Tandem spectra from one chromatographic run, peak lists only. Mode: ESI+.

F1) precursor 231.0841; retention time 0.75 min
80.9486  3, 82.9456  3, 84.9601  3, 93.0703  3, 95.0500  2, 107.0857  3, 121.1016  4, 139.1124  3,
153.9825  2, 185.1346  2, 189.0905  2, 199.0585  2, 213.1224  3, 214.1249  3, 223.9286  2, 225.9330  2,
231.0842  100

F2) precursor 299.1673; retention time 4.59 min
81.0705  21, 93.0704  21, 95.0860  25, 97.0653  12, 107.0859  26, 109.0651  19, 119.0857  13, 121.1014  15,
123.0806  12, 123.1170  17, 135.0805  12, 143.0161  19, 147.1169  15, 153.0911  13, 163.0754  12, 173.1324  24,
175.1117  17, 193.1223  19, 217.1224  17, 235.1319  12, 263.1284  17, 299.1704  100

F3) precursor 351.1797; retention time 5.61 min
107.0858  16, 109.0651  15, 119.0857  18, 123.0806  18, 133.1011  14, 145.1011  19, 159.1168  16, 161.0962  16,
171.1166  15, 187.1117  14, 227.1425  14, 229.1220  14, 269.1535  20, 287.1280  19, 287.1643  25, 289.1435  18,
297.1486  14, 305.1387  15, 315.1591  32, 333.1330  27, 333.1701  37, 351.1786  100

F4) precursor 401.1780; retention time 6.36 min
81.0705  4, 93.0703  5, 95.0859  5, 97.0653  7, 107.0858  5, 109.0652  5, 109.1017  4, 119.0859  4,
121.1014  4, 123.0806  6, 133.1014  4, 135.0804  4, 137.0959  4, 145.1013  3, 157.1017  4, 160.1115  6,
190.1590  4, 191.1622  7, 343.1715  4, 383.1716  9, 383.2783  4, 401.1788  100

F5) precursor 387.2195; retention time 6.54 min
81.0705  12, 93.0705  6, 95.0496  6, 95.0861  10, 97.0654  10, 99.0810  7, 107.0857  7, 109.0650  8,
109.1016  7, 111.0808  6, 115.0758  5, 119.0857  6, 121.1013  8, 123.0807  11, 133.1013  5, 135.0802  5,
137.0960  7, 327.2048  7, 341.1749  5, 369.1691  8, 369.2116  7, 387.2235  100

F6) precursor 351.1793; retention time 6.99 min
93.0703  6, 95.0861  7, 107.0860  8, 109.0652  6, 109.1016  6, 119.0858  6, 121.1014  7, 123.0806  9,
133.1013  6, 135.0805  6, 145.1012  8, 159.1167  7, 171.1169  7, 173.1326  6, 269.1533  6, 287.1625  13,
291.1574  6, 305.1739  8, 315.1583  12, 333.1684  15, 333.2055  6, 351.1771  100

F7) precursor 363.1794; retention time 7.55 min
81.0704  12, 93.0703  10, 95.0859  13, 107.0858  11, 109.0650  10, 109.1014  10, 119.0858  12, 121.1014  11,
123.0804  10, 133.1013  11, 145.1012  11, 157.1010  12, 171.1166  10, 271.1693  11, 281.1537  10, 299.1644  18,
317.1747  14, 327.1593  15, 345.1691  25, 345.2064  14, 346.1699  12, 363.1779  100

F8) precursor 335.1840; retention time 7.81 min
81.0706  7, 83.0497  6, 93.0704  6, 95.0861  7, 107.0859  9, 109.1015  8, 119.0858  8, 121.1014  6,
123.0806  8, 123.1170  6, 133.1012  6, 145.1011  7, 149.0963  6, 159.1168  6, 171.1168  6, 271.1692  10,
289.1795  7, 299.1640  8, 317.1379  6, 317.1743  14, 317.2111  5, 335.1828  100

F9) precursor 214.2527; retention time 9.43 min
102.0012  100, 214.2527  15

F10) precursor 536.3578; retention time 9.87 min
86.0970  4, 104.1073  100, 132.1019  23, 178.1073  6, 536.3584  67

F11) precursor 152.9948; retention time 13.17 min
79.9970  5, 88.0049  13, 88.9529  23, 89.0025  80, 93.0705  3, 97.0100  4, 98.0077  31, 100.0147  18,
101.0116  10, 106.9634  3, 111.0809  3, 111.9687  100, 112.0182  20, 115.9644  7, 117.9598  32, 118.9677  5,
129.9791  23, 130.0167  6, 133.9744  4, 135.9702  17, 140.9756  9, 152.9950  6

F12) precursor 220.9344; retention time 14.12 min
90.9771  100, 123.0802  2, 133.1013  4, 137.0597  3, 161.0959  12, 165.0549  8, 175.1121  4, 179.1069  9,
203.1068  4

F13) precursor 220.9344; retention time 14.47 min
90.9772  100, 137.0599  3, 161.0960  12, 165.0543  9, 175.1115  5, 179.1062  9, 203.1069  3

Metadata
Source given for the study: environmental samples
Acquired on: Q Exactive
Preparation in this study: Seawater spiked with xenobiotics, stored at pH 2 or pH 7 for 20 h, solid phase extraction on PPL resin, LC-MS on Q Exactive.
Treatment: xenobiotic mix spike
Dose: 1 ng
Storage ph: 7
Time: 20 h
Material: seawater extracted on PPL resin
Setting: coastal seawater pier
Data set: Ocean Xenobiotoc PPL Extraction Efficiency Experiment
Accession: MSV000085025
